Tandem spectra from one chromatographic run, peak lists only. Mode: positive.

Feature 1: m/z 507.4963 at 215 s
507.499 999
505.579 124
503.560 194
498.493 423
470.849 139
456.963 125
452.502 130
395.479 126
369.407 115
323.370 114
289.897 118
251.028 178
250.916 128
175.033 114

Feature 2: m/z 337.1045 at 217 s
337.106 999
335.308 54
335.145 49
321.289 55
319.283 84
318.902 61
316.868 69
299.904 66
279.231 48
278.221 80
258.190 67
223.096 81
151.095 87
87.046 98

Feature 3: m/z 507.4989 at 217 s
507.503 999
498.493 737
469.533 470
451.989 387
442.482 594
436.919 419
404.472 479
380.857 405
378.769 479
323.218 382
265.872 561
248.909 424
233.921 456
216.958 447

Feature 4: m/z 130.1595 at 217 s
130.160 999
113.961 93

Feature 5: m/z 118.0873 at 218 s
118.259 47
118.086 999

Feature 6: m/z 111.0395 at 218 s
99.012 740
97.032 908
92.009 112
91.959 342
91.030 678
90.006 824
88.022 573
79.020 999
74.979 768

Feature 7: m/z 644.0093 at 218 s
644.010 999
624.606 108
582.793 122
527.814 161
510.833 175
491.747 151
488.798 218
468.486 141
466.959 314
457.344 171
348.982 128
342.186 184
340.976 230
331.923 118

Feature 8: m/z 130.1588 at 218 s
130.159 999
111.965 63
97.497 108

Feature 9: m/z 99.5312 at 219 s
97.028 419
91.023 213
88.020 405
82.019 42
80.995 231
79.017 999

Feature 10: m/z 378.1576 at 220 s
376.262 71
333.015 79
304.872 80
300.132 81
290.897 76
235.856 91
230.108 78
218.123 87
217.116 110
216.100 999
209.045 105
188.110 203
172.102 104
121.104 74

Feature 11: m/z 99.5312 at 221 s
97.029 296
97.006 323
91.077 271
88.021 220
79.016 999

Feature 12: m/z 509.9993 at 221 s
508.011 249
507.500 999
501.367 177
498.494 371
494.964 185
489.355 181
479.815 167
469.005 200
454.931 265
454.880 165
371.925 149
361.380 163
351.882 196
329.877 216

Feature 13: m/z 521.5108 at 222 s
509.515 101
508.003 322
507.502 999
498.498 208
482.984 107
472.315 122
413.127 96
395.977 97
341.938 92
339.293 91
247.930 176
228.916 131
213.019 118
209.044 116

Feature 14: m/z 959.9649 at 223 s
959.964 999
958.043 85
957.984 191
953.323 87
920.561 82
906.701 71
901.999 123
814.818 140
792.650 93
740.811 71
700.730 90
667.693 131
451.485 73
270.986 103

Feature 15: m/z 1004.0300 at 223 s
985.009 91
950.079 146
945.005 364
943.995 999
921.997 155
878.687 121
876.728 91
723.927 70
658.886 187
629.702 87
624.782 164
573.437 155
363.234 120
338.214 189

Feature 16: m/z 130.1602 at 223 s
130.158 999
118.006 205

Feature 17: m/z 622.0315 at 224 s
622.034 999
556.870 85
497.291 77
476.055 58
475.997 110
435.977 73
410.866 61
352.949 59
351.956 71
316.953 62
276.871 64
247.932 102
171.082 62
145.015 64

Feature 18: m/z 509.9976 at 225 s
508.004 182
507.500 999
501.005 127
499.114 112
498.496 117
464.818 108
450.833 131
366.879 192
366.271 129
350.881 120
332.883 115
246.965 106
168.982 126
132.084 122

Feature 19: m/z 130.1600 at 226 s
130.158 999
80.966 103

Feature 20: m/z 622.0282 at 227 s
622.033 999
577.313 56
545.977 42
540.000 113
428.873 42
415.980 51
413.986 57
395.976 44
391.968 42
331.965 111
312.009 42
281.892 48
248.917 45
245.943 48

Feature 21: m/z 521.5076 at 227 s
516.500 133
511.222 159
509.987 207
508.024 179
507.993 432
507.504 999
498.492 438
472.565 170
415.366 129
388.473 133
366.191 146
254.885 187
233.983 164
100.079 135

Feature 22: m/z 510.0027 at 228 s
507.984 385
507.500 999
499.002 254
498.509 923
476.502 179
452.788 219
404.486 189
403.819 242
395.472 233
365.999 223
359.911 204
353.784 189
342.909 416
185.949 194

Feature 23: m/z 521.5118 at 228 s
508.510 176
507.997 400
507.506 999
498.994 245
498.488 451
451.493 318
444.235 154
410.914 178
404.490 165
395.486 148
349.909 142
338.969 161
330.961 134
330.388 171

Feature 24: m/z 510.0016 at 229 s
507.984 173
507.493 859
499.001 228
498.491 999
490.826 166
465.807 196
433.945 211
369.378 181
366.293 202
305.915 200
290.895 220
206.990 168
186.990 160
168.979 281

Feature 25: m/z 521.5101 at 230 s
516.499 219
508.003 507
507.501 999
498.486 360
477.005 243
453.961 264
452.000 212
451.493 339
423.970 188
395.480 219
360.869 212
247.934 272
245.931 178
227.928 249

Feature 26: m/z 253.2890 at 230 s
236.951 150
234.952 999
226.073 176
223.109 126
218.936 109
218.909 146
209.944 138
153.127 132
113.130 83
96.087 115
85.101 351

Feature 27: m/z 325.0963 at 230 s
325.101 999
323.294 215
308.913 900
307.909 430
305.899 476
297.054 302
289.213 424
279.159 476
277.088 250
259.107 383
252.911 290
170.098 610
156.007 633
108.044 558

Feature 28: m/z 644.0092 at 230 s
627.795 999
609.750 612
607.278 588
524.835 580
475.263 596
469.483 669
443.027 548
377.016 540
371.884 653
302.903 886
285.226 677
214.981 741
171.062 693
136.077 685

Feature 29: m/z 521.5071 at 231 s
519.019 178
516.497 152
508.510 223
507.502 999
503.501 168
499.508 147
498.497 223
480.514 152
462.914 166
436.479 149
349.430 149
320.928 169
310.907 154
232.877 194

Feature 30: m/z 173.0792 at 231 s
173.081 999
154.994 135
146.077 133
137.971 94

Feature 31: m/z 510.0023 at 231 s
507.999 999
507.509 912
498.491 524
481.476 415
480.484 671
444.541 407
404.487 358
359.960 430
348.992 441
327.873 347
272.884 381
263.878 354
250.908 381
152.992 320

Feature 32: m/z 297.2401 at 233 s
297.242 999
295.234 51
285.063 245
279.262 284
270.913 302
261.094 155
257.251 144
254.931 242
252.914 159
240.243 197
230.914 317
226.996 221
117.099 138

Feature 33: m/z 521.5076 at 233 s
519.498 248
516.506 187
511.014 200
508.030 204
508.003 287
507.503 999
504.948 143
498.987 214
498.494 334
436.507 200
394.048 144
366.875 180
315.910 161
239.088 156

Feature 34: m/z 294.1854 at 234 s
294.187 999
281.945 80
278.216 66
276.937 64
272.918 101
266.988 68
249.130 60
247.973 90
219.108 110
207.961 82
177.067 85
145.049 62
116.972 69
101.062 111

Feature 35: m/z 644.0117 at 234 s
644.020 999
637.610 173
633.572 206
611.625 275
594.951 209
540.480 183
490.806 176
473.796 164
443.118 228
406.920 192
397.743 242
352.846 214
343.207 218
272.918 263

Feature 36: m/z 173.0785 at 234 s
173.079 999
155.110 135
150.046 125
149.940 99
146.066 107

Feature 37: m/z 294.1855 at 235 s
294.187 999
290.897 75
284.960 150
266.953 106
248.944 99
232.943 142
222.923 137
221.071 133
216.097 195
193.099 220
163.096 114
158.961 117
152.955 120

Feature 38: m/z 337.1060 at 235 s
337.105 999
331.221 191
321.353 56
312.744 40
302.879 92
285.905 187
265.030 153
255.964 149
200.945 123
135.100 54
117.095 151

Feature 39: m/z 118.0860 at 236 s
118.088 999
115.507 215

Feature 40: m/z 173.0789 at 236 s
173.079 999
171.034 91
146.073 172
133.977 204
130.046 160

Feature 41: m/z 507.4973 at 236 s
507.497 999
505.827 128
498.996 316
498.489 400
480.514 105
451.952 118
451.483 91
438.487 111
418.799 107
393.857 115
375.811 90
356.837 112
342.223 94
303.891 94

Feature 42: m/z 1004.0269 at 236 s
945.996 116
945.095 96
945.013 98
943.996 999
940.604 87
826.622 83
723.720 93
721.906 83
679.699 93
674.733 88
542.851 109
496.397 165
375.248 111
129.109 109

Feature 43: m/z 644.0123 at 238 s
644.008 999
602.017 162
550.761 162
538.306 194
420.862 214
418.831 176
413.032 260
384.902 202
364.254 169
344.825 198
321.931 176
250.855 227
248.915 185
170.028 198

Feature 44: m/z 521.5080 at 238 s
509.493 223
508.008 510
507.498 999
498.652 261
498.495 529
498.454 192
480.487 479
451.491 468
435.844 290
432.471 244
424.476 197
413.975 218
320.911 199
317.877 244

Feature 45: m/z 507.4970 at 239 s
507.498 999
499.518 119
498.493 471
486.469 151
486.349 107
478.021 104
453.950 104
451.493 116
433.822 149
402.811 157
367.972 145
357.957 103
354.396 125
249.931 126

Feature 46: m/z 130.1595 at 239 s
130.159 999
130.058 122
130.015 158
129.055 179

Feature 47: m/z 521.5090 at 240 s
510.563 325
508.034 268
507.495 999
498.486 701
479.516 360
449.917 262
433.495 281
424.477 489
389.885 360
377.909 328
377.336 314
192.972 262
185.082 254
95.008 284

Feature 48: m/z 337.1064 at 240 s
337.105 999
335.217 287
335.145 117
327.955 121
321.895 134
319.199 112
291.145 59
279.231 129
235.100 104
232.964 182
215.890 260
210.044 155
174.002 133
99.057 136

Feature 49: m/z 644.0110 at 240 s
644.007 999
641.537 99
514.366 117
504.823 132
486.790 107
442.308 135
430.969 94
419.829 162
411.843 218
402.427 164
368.876 117
278.184 117
239.105 127
194.117 162

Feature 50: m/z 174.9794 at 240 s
174.982 999
158.036 156
156.972 110
132.103 167
97.066 130

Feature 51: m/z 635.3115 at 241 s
313.123 46
312.125 169
279.194 98
278.191 999
233.129 144
229.087 42

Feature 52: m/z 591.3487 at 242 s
553.026 75
515.303 84
491.553 66
467.326 61
377.889 57
333.853 61
279.192 451
278.190 999
266.885 64
234.148 73
233.133 225
220.911 56
157.031 80
91.057 73

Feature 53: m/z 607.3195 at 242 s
596.467 122
561.806 90
554.954 83
537.474 102
508.837 101
465.886 106
395.658 122
383.843 135
378.840 79
340.204 86
307.334 95
279.192 283
278.193 999
179.093 117

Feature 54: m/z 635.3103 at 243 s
614.970 316
536.772 333
535.646 393
531.714 444
516.777 299
514.758 324
472.026 299
380.859 354
376.821 329
323.876 389
312.126 380
279.213 504
279.185 384
278.187 999

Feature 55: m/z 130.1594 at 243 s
130.160 999
130.087 74
129.977 161
129.050 232

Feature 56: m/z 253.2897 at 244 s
236.947 145
235.948 113
234.952 999
216.955 179
216.925 107
213.957 117
199.916 117
197.231 179
180.077 177
127.076 120
113.133 146
86.107 131
85.116 220
85.097 243

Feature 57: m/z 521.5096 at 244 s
513.316 104
511.497 116
507.993 162
507.497 999
503.192 104
498.490 239
395.918 129
330.855 147
321.928 155
319.926 175
242.118 105
211.107 112
186.990 113
95.009 137

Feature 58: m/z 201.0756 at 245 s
201.078 999
191.578 178
177.963 126

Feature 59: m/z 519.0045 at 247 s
516.493 400
510.012 684
509.534 360
507.501 999
502.786 284
498.486 888
451.493 324
433.991 321
404.494 284
353.991 290
302.955 287
245.941 284
195.103 298
150.961 338

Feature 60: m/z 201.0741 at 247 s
201.074 999
182.980 112
163.029 120

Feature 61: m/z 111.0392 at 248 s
108.020 660
98.032 693
97.028 726
96.011 579
88.023 999

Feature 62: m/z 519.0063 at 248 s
511.152 121
507.493 999
498.493 241
420.980 115
413.900 86
396.956 86
391.887 82
376.859 114
348.988 123
329.884 91
289.109 99
236.960 110
206.990 117
150.966 111

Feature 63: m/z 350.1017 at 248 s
350.097 999
339.418 146
334.106 94
333.179 114
332.088 140
331.216 179
331.004 163
329.902 191
308.989 97
300.911 87
285.862 161
237.008 87
151.097 151
139.075 139

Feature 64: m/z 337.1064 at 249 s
337.106 999
335.222 221
331.209 78
310.971 89
310.916 103
300.887 125
295.221 88
292.890 77
274.873 81
257.931 103
254.210 89
242.921 106
211.131 81
208.102 157

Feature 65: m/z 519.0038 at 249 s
519.005 119
515.356 92
507.993 190
507.499 999
507.410 87
498.993 118
498.495 264
480.473 88
445.939 93
442.495 134
424.835 102
367.906 149
342.923 115
322.917 135

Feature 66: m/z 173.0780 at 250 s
173.081 999
158.001 163
153.067 234
150.009 121
148.049 175
130.039 199
124.984 205
119.062 165

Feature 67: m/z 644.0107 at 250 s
644.017 999
615.921 238
599.958 151
596.182 214
578.274 145
526.829 135
518.791 162
492.126 236
410.731 166
353.262 166
343.218 193
320.818 220
281.149 122
249.109 209

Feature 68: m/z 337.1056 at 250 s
337.105 999
319.285 113
318.309 97
318.041 121
315.189 152
314.380 180
298.915 131
297.989 123
277.215 115
255.879 92
227.017 106
207.096 102
103.075 97
81.101 137

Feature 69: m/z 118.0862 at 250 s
118.085 999
100.026 83

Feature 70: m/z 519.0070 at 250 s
516.988 113
516.500 250
507.496 999
498.999 124
498.493 859
471.806 121
470.952 102
464.514 127
459.844 121
457.995 101
386.472 138
371.790 123
369.868 160
320.879 114

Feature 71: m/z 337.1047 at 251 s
335.179 926
331.214 733
321.195 522
317.049 806
306.909 650
303.174 752
289.994 889
278.151 733
255.938 678
255.102 568
225.862 752
194.911 824
155.104 999
97.102 623

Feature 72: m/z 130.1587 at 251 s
130.159 999
106.497 137
97.491 159
93.068 103

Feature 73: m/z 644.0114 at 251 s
644.005 999
636.030 249
542.058 149
521.749 251
476.754 192
466.368 171
459.335 160
450.838 182
430.828 186
414.434 221
394.852 188
368.741 175
328.764 158
255.860 218

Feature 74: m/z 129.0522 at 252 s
129.053 999
121.028 141
116.933 152
112.947 154
111.972 99

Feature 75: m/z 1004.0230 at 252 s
944.986 178
944.126 105
943.992 999
943.851 96
881.098 106
790.002 93
742.717 112
718.647 120
665.237 140
638.735 105
528.315 143
500.766 113
214.139 137
84.913 220

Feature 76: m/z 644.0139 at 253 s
644.019 999
606.554 214
586.768 261
546.759 264
541.304 190
539.795 190
532.767 264
499.286 246
489.326 296
488.820 281
439.847 328
396.815 290
390.816 287
282.913 205

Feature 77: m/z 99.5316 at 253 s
97.031 517
97.007 437
88.021 111
86.041 254
82.018 531
79.018 999

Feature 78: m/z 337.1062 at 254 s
337.107 999
335.207 381
329.027 284
326.910 95
295.059 176
290.885 326
284.889 125
267.863 123
264.917 206
234.086 166
143.076 201

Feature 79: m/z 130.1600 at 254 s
130.160 999
112.951 66
97.028 115
94.935 85
89.007 134
87.062 128
86.095 115

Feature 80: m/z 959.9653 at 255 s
959.968 999
958.013 103
957.972 80
911.111 48
899.594 55
839.235 48
838.733 67
828.655 51
797.778 51
599.949 76
493.808 60
480.736 70
451.522 105
251.170 53

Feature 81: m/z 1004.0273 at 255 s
1001.034 397
945.731 184
945.112 178
944.977 448
943.978 999
901.259 156
834.716 224
812.107 158
771.239 257
683.214 173
546.923 154
497.848 252
319.175 162
84.081 209

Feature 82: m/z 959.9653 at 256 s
959.960 999
918.295 92
911.275 81
853.145 119
815.588 71
797.771 72
758.846 64
721.924 66
695.299 80
690.365 62
690.258 67
621.876 95
590.167 104
427.879 91

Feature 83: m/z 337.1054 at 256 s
335.231 999
332.851 525
318.868 796
303.987 601
294.220 144
290.928 812
268.875 830
257.903 897
252.919 897
244.100 652
170.104 440
158.134 922
88.044 601

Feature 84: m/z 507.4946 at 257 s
507.499 999
498.999 243
498.489 558
490.870 152
488.978 171
471.794 168
451.484 173
442.484 234
400.349 149
342.917 149
339.984 203
251.911 149
190.956 163
171.017 189

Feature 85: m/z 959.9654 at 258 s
959.977 999
958.021 101
921.884 62
906.212 68
832.911 69
772.810 63
740.735 68
696.301 98
687.682 70
580.893 76
547.747 74
407.772 57
307.877 54
247.929 80

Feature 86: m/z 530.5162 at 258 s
516.506 217
510.015 349
507.502 999
499.002 275
480.495 222
454.927 203
451.505 244
446.848 253
444.349 229
437.266 253
428.843 272
366.410 282
345.317 196
297.246 191

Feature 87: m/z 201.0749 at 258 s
201.074 999
170.964 223
157.056 204
143.945 73

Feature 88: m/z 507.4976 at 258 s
499.491 452
498.995 432
498.528 412
498.481 999
458.820 527
451.505 582
422.513 502
345.715 437
308.914 527
290.899 547
277.961 522
256.981 427
255.123 417
229.923 582

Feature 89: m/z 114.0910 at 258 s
114.095 999
76.969 53

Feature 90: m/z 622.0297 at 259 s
622.033 999
582.488 60
540.014 117
481.485 69
455.981 72
428.846 76
413.980 52
327.158 63
287.937 53
271.934 52
269.938 91
229.920 72
210.924 117
204.971 53

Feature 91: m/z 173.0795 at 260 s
173.078 999
167.951 112
156.967 95
149.939 112
139.115 116
138.961 205
116.053 155

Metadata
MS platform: maXis
This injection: run type: pooled QC; method: C18 reverse phase, ESI positive, maXis
Title: Shiseido skin samples
